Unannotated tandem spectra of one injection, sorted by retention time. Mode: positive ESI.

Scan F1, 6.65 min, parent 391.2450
391.2452: 999
131.0834: 248
149.0215: 201
86.0994: 180
144.8643: 180
177.1304: 144
305.0611: 144
165.0703: 140
216.9642: 131
81.0704: 125
180.0978: 119
111.0446: 117
197.1004: 115
123.1176: 113
124.1166: 113
195.9913: 113
91.0544: 109
99.0834: 109
175.0729: 109
389.2492: 103
223.1327: 100
140.0671: 98

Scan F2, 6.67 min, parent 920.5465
184.0725: 999
920.5444: 347
918.5223: 285
185.0797: 183
900.4967: 149
518.3249: 145
496.3374: 137
902.5186: 137
162.9878: 125
568.3464: 125
267.9648: 120
592.3337: 120
616.1879: 120
553.2571: 116
566.0336: 113
904.2601: 109
323.2500: 108
352.2752: 108
450.2777: 102
484.2650: 102
313.2661: 99
542.3199: 99

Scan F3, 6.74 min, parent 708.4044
184.0734: 999
391.2510: 227
86.0980: 161
708.4039: 152
365.2253: 150
392.2505: 121
396.2759: 115
185.0940: 105
359.0836: 103
674.3923: 103
197.0896: 98
650.3915: 98
329.1523: 94
394.2543: 93
548.3409: 93
590.3334: 91
340.1557: 90
395.2784: 90
531.1710: 90
349.2391: 88
159.0782: 87
342.1382: 87

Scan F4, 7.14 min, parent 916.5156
184.0740: 999
916.5176: 196
898.5074: 119
247.2411: 85
496.3376: 79
900.5223: 70
276.1153: 69
853.4802: 69
419.2592: 68
185.0772: 66
786.3693: 64
896.4908: 63
146.0006: 62
140.0719: 61
475.2007: 60
498.3554: 60
558.8354: 60
328.3015: 59
914.4976: 59
179.0723: 57
207.1006: 57
217.1283: 57

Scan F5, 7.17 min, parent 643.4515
317.2086: 999
349.2329: 660
184.0721: 319
350.2362: 228
318.2119: 219
351.2414: 45
319.2185: 39
164.9274: 29
319.7179: 29
86.0958: 27
585.2784: 24
209.0877: 24
253.1078: 22
478.3282: 21
342.7744: 20
351.3004: 20
250.7163: 20
162.7976: 19
308.7700: 19
239.0184: 19
267.1586: 19
373.0865: 19

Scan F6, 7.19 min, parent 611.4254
317.2061: 999
318.2087: 562
184.0716: 376
319.2153: 257
135.1149: 134
608.3846: 112
99.0478: 108
104.1059: 107
261.0242: 102
263.1449: 102
86.0947: 99
420.2855: 96
173.0195: 93
257.1878: 93
242.2932: 92
289.1765: 89
343.1571: 89
137.1372: 88
185.0829: 85
544.2841: 85
131.0857: 84
198.0113: 84

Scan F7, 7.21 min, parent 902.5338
184.0746: 999
902.5330: 211
900.5197: 165
882.5003: 105
104.1096: 77
185.0769: 68
884.5377: 63
864.4871: 51
533.2782: 47
339.2965: 46
478.3269: 40
898.4868: 38
866.5103: 38
870.4336: 36
828.4800: 35
602.3394: 35
123.0836: 34
705.4059: 34
868.5715: 33
824.5483: 32
222.0903: 30
537.3549: 30

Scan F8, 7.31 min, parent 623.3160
184.0736: 999
623.3166: 186
283.0170: 117
341.3030: 114
461.2623: 94
349.2338: 84
185.0766: 78
443.2532: 66
357.0543: 50
444.2606: 47
86.0965: 46
185.0424: 42
342.3055: 37
483.3463: 37
203.0536: 33
247.2378: 32
265.0054: 32
463.7654: 32
620.3021: 32
81.0329: 31
104.1100: 31
466.3203: 31

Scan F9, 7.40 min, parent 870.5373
184.0738: 999
852.5244: 142
342.3063: 109
812.4886: 101
149.0742: 94
185.0759: 91
832.5045: 90
395.2949: 88
546.3547: 84
828.4115: 83
855.5547: 83
480.3564: 80
853.5484: 76
104.1100: 74
611.2342: 73
868.5402: 73
341.2994: 72
615.2855: 72
746.8013: 71
124.9968: 66
371.3607: 65
385.1931: 65

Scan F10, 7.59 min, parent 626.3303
184.0744: 999
341.3035: 388
441.3191: 386
185.0757: 339
347.2223: 230
443.3306: 217
327.2272: 211
186.0856: 200
483.3254: 196
319.2183: 181
301.1383: 171
104.1122: 160
345.2338: 152
354.3013: 145
237.1416: 143
531.7256: 143
301.2307: 141
157.1188: 139
505.4992: 139
95.0843: 137
175.0572: 135
526.2850: 133

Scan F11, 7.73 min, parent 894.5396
184.0722: 999
892.5252: 419
894.5361: 216
835.4882: 171
833.4699: 152
134.0658: 142
876.5476: 132
185.0748: 126
219.1012: 125
711.4840: 125
420.2410: 121
199.1011: 119
309.1440: 118
121.0292: 116
573.2741: 116
628.2770: 114
699.4373: 111
709.4692: 111
332.0871: 106
454.2392: 102
496.7639: 102
521.3485: 102

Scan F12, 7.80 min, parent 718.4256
184.0736: 999
659.3472: 265
535.3541: 230
660.3497: 227
718.4240: 179
421.3231: 159
716.4459: 147
375.0895: 120
184.1107: 119
379.2524: 119
137.0572: 117
585.3591: 111
185.0904: 108
208.0456: 105
703.4485: 105
186.0808: 103
186.1988: 101
421.2764: 101
579.3293: 100
155.0103: 98
350.2710: 98
125.0641: 95

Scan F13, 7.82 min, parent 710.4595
184.0728: 999
660.4195: 204
453.3582: 181
387.2518: 113
437.2928: 113
250.0967: 90
655.3634: 88
186.0985: 85
185.0762: 80
661.5353: 79
456.3087: 74
173.0667: 73
267.1521: 73
708.4395: 73
178.1452: 72
355.3114: 70
413.2368: 70
580.2914: 70
265.1059: 69
336.8091: 69
411.2632: 66
614.3489: 66

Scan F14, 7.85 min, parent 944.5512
184.0724: 999
944.5461: 182
631.3806: 139
908.5374: 139
929.5707: 139
235.0769: 136
866.5686: 131
942.5215: 119
503.8293: 117
616.1647: 114
630.3767: 112
622.0600: 109
557.2866: 106
928.5768: 106
341.3006: 104
829.2711: 99
936.4271: 99
556.3157: 98
840.4825: 98
290.1154: 96
223.0916: 94
590.2999: 93

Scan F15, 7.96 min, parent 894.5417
184.0739: 999
892.5209: 237
185.0792: 190
894.5306: 144
833.4451: 139
771.4682: 102
596.2447: 100
498.3688: 85
357.2324: 80
83.0530: 75
495.3293: 74
515.3698: 74
630.7105: 74
713.3739: 73
769.3881: 73
835.4725: 72
555.3120: 71
421.2357: 70
880.5948: 70
241.1961: 69
313.2677: 69
669.3757: 69

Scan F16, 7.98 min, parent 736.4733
184.0737: 999
425.2150: 493
687.4395: 116
686.4444: 116
426.2173: 86
425.2676: 83
185.0791: 60
333.2396: 46
467.2271: 46
335.2189: 43
425.3339: 40
684.4570: 38
375.1784: 36
341.3054: 35
429.2991: 33
667.9268: 33
186.0866: 32
96.8818: 31
282.1444: 31
335.0533: 31
311.9430: 30
423.9002: 30

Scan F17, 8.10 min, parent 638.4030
184.0725: 999
185.0776: 146
638.4019: 133
359.2495: 108
86.0994: 82
329.2078: 76
604.7795: 73
163.0007: 69
353.2017: 68
234.0843: 67
341.1537: 67
294.2982: 64
339.2874: 64
344.2668: 64
337.2860: 61
412.1914: 60
478.2437: 60
125.0020: 59
329.2534: 59
339.1922: 59
361.2869: 59
549.2630: 59

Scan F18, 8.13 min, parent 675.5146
321.2397: 999
377.2645: 682
184.0737: 423
378.2699: 314
322.2439: 250
490.3186: 147
319.2600: 110
321.1999: 109
379.2715: 104
319.2234: 95
672.3839: 89
323.2629: 84
469.3351: 80
489.3419: 80
347.2184: 79
475.3773: 78
377.3623: 76
209.1973: 75
378.1994: 73
86.1003: 71
473.3226: 71
175.0758: 68

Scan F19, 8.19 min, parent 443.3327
443.3326: 999
184.0716: 192
136.0919: 143
143.0828: 137
217.1519: 124
91.0555: 117
331.2144: 115
119.0951: 113
163.0134: 109
277.2331: 109
175.1020: 105
441.2886: 105
140.0720: 102
348.9890: 100
338.8554: 98
282.2834: 96
401.2951: 92
284.0596: 88
317.1747: 88
419.7645: 88
185.0750: 87
300.8991: 87

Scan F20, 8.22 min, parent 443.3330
443.3342: 999
405.0309: 122
119.1124: 117
109.1053: 105
101.0580: 104
185.0777: 104
204.1477: 102
331.2193: 99
232.0782: 97
184.0706: 94
191.1793: 92
109.0658: 91
187.1087: 91
384.0862: 91
140.0790: 87
304.2703: 87
203.1350: 82
107.0491: 81
307.9987: 79
181.0542: 76
332.2212: 76
95.0872: 74

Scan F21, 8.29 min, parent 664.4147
184.0748: 999
185.0768: 230
355.2291: 216
481.3842: 203
664.4185: 196
107.0881: 177
228.0891: 163
270.9866: 161
310.2283: 152
363.2501: 150
213.1195: 147
573.4833: 147
125.0063: 145
285.9722: 143
360.2595: 143
419.1697: 140
335.2642: 134
359.2038: 134
523.3745: 134
133.0870: 131
357.2383: 131
140.0693: 129

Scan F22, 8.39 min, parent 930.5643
184.0737: 999
930.5626: 211
927.5573: 137
910.5261: 120
733.4583: 116
158.0520: 112
928.5604: 112
161.9947: 111
104.0006: 109
769.2894: 107
561.8331: 98
221.1125: 96
502.1705: 96
828.5779: 96
898.4844: 96
274.1932: 94
346.1873: 94
431.7655: 94
719.3331: 94
852.4881: 94
338.1532: 91
107.0491: 90

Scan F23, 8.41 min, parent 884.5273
184.0750: 999
185.0757: 143
215.1151: 117
868.5046: 113
341.3061: 99
882.5911: 99
110.0146: 96
758.8500: 95
135.0828: 93
222.1069: 92
313.2434: 92
324.1265: 92
664.9968: 92
884.5262: 92
125.0042: 88
197.0199: 88
235.1348: 85
523.8527: 85
583.3561: 85
177.0937: 83
183.1467: 83
829.4598: 83

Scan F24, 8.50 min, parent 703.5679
184.0731: 999
373.2087: 424
185.0760: 270
373.2646: 174
86.0984: 156
375.2798: 154
375.2532: 145
700.4698: 123
377.2590: 111
185.1371: 105
371.2576: 105
351.2539: 101
74.0661: 98
440.3534: 98
375.1588: 95
124.9952: 94
307.2246: 94
119.0104: 93
125.0330: 93
401.2152: 91
233.1665: 90
303.9894: 90

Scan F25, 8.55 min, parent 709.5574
353.2661: 999
379.2798: 753
351.2525: 563
707.3293: 267
380.2797: 224
184.0709: 201
350.2641: 198
352.2542: 183
380.3018: 164
335.2097: 149
158.9654: 132
89.0617: 127
384.2030: 123
260.0587: 121
393.2483: 121
199.1067: 116
337.2727: 116
354.2696: 116
651.3549: 116
121.1035: 114
247.2006: 114
319.2597: 114

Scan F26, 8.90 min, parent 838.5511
184.0740: 999
125.0020: 176
779.4612: 154
838.5504: 144
818.4987: 135
537.3989: 128
180.7950: 127
836.5347: 119
287.1346: 117
835.5027: 117
171.1216: 116
697.4930: 109
694.4734: 108
81.0777: 106
387.1702: 106
495.4007: 100
328.2623: 98
247.2570: 97
329.0551: 97
339.3278: 97
93.0696: 93
238.1376: 93

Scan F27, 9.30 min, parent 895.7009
537.3932: 999
538.3983: 299
184.0748: 218
878.5356: 141
539.3902: 137
541.3770: 131
381.3221: 128
893.5172: 126
600.4616: 120
269.9541: 118
477.3664: 118
517.2272: 116
379.2557: 115
540.4017: 113
506.3476: 111
378.2963: 109
537.4637: 109
752.5447: 109
329.1599: 107
659.3911: 107
222.2730: 105
448.3744: 105

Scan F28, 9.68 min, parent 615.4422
615.4417: 999
291.2302: 181
312.2971: 151
577.3459: 110
221.1412: 104
311.3709: 86
147.8367: 85
133.0871: 83
185.1210: 82
573.4313: 79
240.9713: 77
313.3242: 77
612.6064: 74
307.3015: 73
548.3920: 71
287.1569: 69
485.3292: 69
612.6458: 69
204.1477: 66
425.3379: 66
227.2015: 63
217.1138: 62

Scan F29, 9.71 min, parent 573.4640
571.4125: 999
143.0186: 137
287.1434: 132
115.0283: 125
237.2548: 124
102.0677: 115
571.6867: 115
262.1819: 108
135.1151: 102
279.1627: 102
287.1165: 102
124.0914: 97
247.1694: 95
349.1933: 91
99.1152: 90
137.1281: 90
127.0863: 88
444.3254: 88
512.3017: 88
570.2862: 88
334.1988: 86
558.0045: 81

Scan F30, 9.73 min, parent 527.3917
527.3911: 999
143.9926: 158
77.0256: 137
311.1677: 133
111.0846: 126
479.3877: 126
109.0991: 122
279.1269: 120
105.0013: 117
323.2038: 117
221.1038: 115
273.1575: 115
104.0513: 113
161.0399: 113
261.8860: 113
331.2583: 109
219.1367: 107
391.3666: 107
169.0192: 104
309.1617: 104
121.0577: 102
150.1028: 98

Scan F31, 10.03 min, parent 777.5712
184.0741: 999
777.5735: 323
758.5548: 164
757.5391: 137
775.6107: 133
273.1856: 123
364.8968: 118
124.9998: 116
239.1818: 116
409.3032: 110
775.5195: 110
175.1348: 108
185.0745: 108
153.1305: 103
229.1565: 99
589.4782: 99
210.0435: 97
773.5138: 97
773.6133: 97
186.1264: 94
309.1829: 94
365.2196: 94

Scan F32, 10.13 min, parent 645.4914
645.4888: 999
307.1829: 225
365.1317: 198
483.3516: 175
643.4830: 160
317.1038: 158
216.9292: 152
293.2145: 150
373.1979: 150
253.0035: 142
374.2778: 129
177.1279: 127
185.1588: 127
261.1721: 127
279.1924: 123
321.2517: 123
334.2386: 123
221.0385: 121
336.1930: 121
397.3149: 121
441.3218: 119
587.5640: 119

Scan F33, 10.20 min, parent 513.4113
513.4088: 999
465.3124: 354
371.1652: 215
399.7315: 170
149.0427: 163
397.2039: 155
464.3652: 155
311.0797: 148
241.1097: 146
129.9957: 144
101.0280: 140
256.2656: 140
467.1064: 140
191.0308: 135
363.1895: 129
203.0755: 127
235.1254: 125
125.0926: 120
233.0421: 118
455.3328: 116
395.8463: 114
443.1401: 114

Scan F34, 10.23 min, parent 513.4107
513.4097: 999
376.3190: 191
121.1036: 135
171.1148: 122
511.3595: 120
211.0990: 116
308.8052: 116
112.1220: 113
379.2050: 113
467.3775: 113
107.9684: 111
200.0784: 111
283.2666: 111
199.1685: 109
206.1065: 109
254.0640: 109
344.2299: 109
426.7946: 107
233.1880: 106
181.0837: 102
233.0484: 102
197.0784: 100

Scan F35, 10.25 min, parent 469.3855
469.3829: 999
254.2464: 88
123.0842: 67
401.9168: 60
431.3817: 57
193.1634: 55
211.0933: 55
271.2357: 54
382.1838: 51
449.3637: 50
467.5538: 50
137.0967: 50
404.2834: 49
291.8956: 48
301.1441: 47
368.3449: 47
273.0753: 46
91.0670: 45
354.1887: 45
422.2200: 43
428.3443: 43
466.9480: 43

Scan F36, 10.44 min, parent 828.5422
166.0984: 999
165.1136: 258
167.1007: 256
124.0892: 221
686.4333: 210
168.1133: 199
124.1057: 136
167.1353: 132
453.0962: 132
607.3911: 132
685.4349: 129
686.1898: 127
369.9450: 121
567.1984: 121
427.1806: 118
492.8950: 118
547.2521: 118
164.1242: 112
163.0993: 111
351.1797: 109
665.4733: 98
480.3846: 96

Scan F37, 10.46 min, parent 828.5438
166.0981: 999
167.1051: 263
124.0916: 243
165.1122: 210
184.0752: 130
164.0812: 128
685.4284: 121
433.3328: 112
161.1131: 105
60.0786: 93
168.1096: 93
247.1165: 93
166.1348: 90
169.0865: 90
580.4314: 89
686.4438: 85
370.7831: 84
167.0866: 78
301.1443: 73
282.8183: 70
355.2146: 70
421.2241: 70

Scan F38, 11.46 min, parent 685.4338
685.4325: 999
683.4236: 210
461.2162: 181
353.1414: 156
497.3086: 156
487.4066: 151
219.0363: 149
510.3144: 145
357.1572: 140
569.4202: 140
393.2401: 136
457.3410: 136
85.1016: 133
520.2185: 133
196.8605: 131
357.9758: 131
577.0110: 131
272.1002: 129
200.1175: 127
563.4120: 124
210.9890: 122
275.0955: 122

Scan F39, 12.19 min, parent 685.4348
685.4354: 999
683.4290: 231
259.1592: 165
149.1086: 160
552.3008: 158
177.1144: 151
107.0514: 147
193.0090: 140
226.9573: 140
233.9205: 137
333.8433: 137
641.6370: 137
386.2052: 135
681.5905: 135
145.0466: 131
233.1884: 131
272.0288: 131
553.3898: 131
158.9650: 128
205.1120: 128
592.3549: 128
439.3581: 124

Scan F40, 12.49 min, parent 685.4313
685.4315: 999
683.4072: 179
314.8314: 160
136.0870: 156
549.2757: 135
360.0371: 133
455.1625: 133
321.2370: 127
429.1108: 127
465.3503: 123
229.1407: 120
347.9716: 120
357.0855: 118
455.3024: 116
239.1595: 114
355.0809: 114
373.1666: 114
635.6316: 114
216.1625: 112
343.9969: 112
207.0260: 110
295.0516: 110

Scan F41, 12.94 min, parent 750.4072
709.3809: 999
710.3825: 559
711.3802: 522
712.3853: 293
133.0874: 140
714.3692: 78
709.1773: 70
80.9508: 57
526.6828: 55
117.1015: 54
675.4343: 52
364.0320: 47
309.1308: 47
433.3168: 46
231.0896: 45
271.1150: 45
713.0316: 45
435.3219: 45
150.9615: 44
373.2335: 43
517.1102: 43
195.0942: 42

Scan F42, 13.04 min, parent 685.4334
685.4299: 999
329.1486: 139
118.0928: 135
264.1651: 135
344.1339: 135
383.1419: 135
233.1727: 133
149.0160: 131
371.1732: 131
177.1164: 129
235.2169: 127
401.2194: 125
343.9753: 123
143.1208: 121
286.9514: 121
608.4021: 121
226.9541: 119
247.9825: 119
360.1503: 119
380.9798: 119
90.9797: 117
524.9722: 117

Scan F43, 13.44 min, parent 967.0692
922.0107: 999
923.0175: 316
158.0945: 150
795.1853: 131
141.0052: 120
459.1671: 120
700.7788: 116
184.1595: 114
923.9559: 114
388.0467: 99
518.2172: 97
864.6265: 92
425.8957: 90
868.1488: 90
815.2317: 88
783.8748: 86
723.3054: 77
804.3709: 77
892.9875: 77
908.6424: 77
605.7576: 75
824.5605: 75

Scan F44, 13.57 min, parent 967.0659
922.0121: 999
923.0060: 605
844.7057: 101
594.8190: 90
924.0273: 90
943.4533: 90
267.1328: 88
804.0326: 77
820.0118: 76
208.9730: 73
279.1860: 72
222.8956: 69
150.0126: 65
261.7476: 64
302.1521: 63
449.1740: 63
136.0780: 62
875.6206: 60
264.9023: 59
679.1680: 59
307.9674: 58
331.9641: 58

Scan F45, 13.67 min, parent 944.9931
944.9894: 999
875.3034: 633
727.3314: 448
794.0201: 426
822.2279: 399
314.8710: 387
782.0229: 360
756.5794: 355
781.8895: 355
308.9346: 349
820.1146: 344
753.6679: 322
208.9788: 317
695.9567: 311
290.9136: 300
808.2772: 300
913.5027: 300
297.1389: 289
329.1417: 284
245.9242: 273
228.8525: 262
276.1124: 262

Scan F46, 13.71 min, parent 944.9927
944.9901: 999
466.7675: 368
816.6171: 363
558.3286: 347
761.2337: 347
295.2367: 336
168.9436: 326
390.0542: 326
701.7737: 311
758.4611: 305
825.7197: 290
465.0984: 274
736.6729: 274
803.5705: 274
130.0207: 269
290.9274: 254
192.0076: 243
338.9213: 238
775.6597: 238
234.9915: 233
345.1747: 233
547.1685: 233

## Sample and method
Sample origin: Mus musculus
MS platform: maXis
Study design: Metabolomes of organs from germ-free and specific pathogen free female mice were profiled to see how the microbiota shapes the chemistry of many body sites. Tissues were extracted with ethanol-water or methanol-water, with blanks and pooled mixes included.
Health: healthy
Sex: female
Method: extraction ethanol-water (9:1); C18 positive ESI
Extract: ethanol-water (9:1)
Genotype: germ free
Title: 3D Germ Free and Specific Pathogen Free Mice
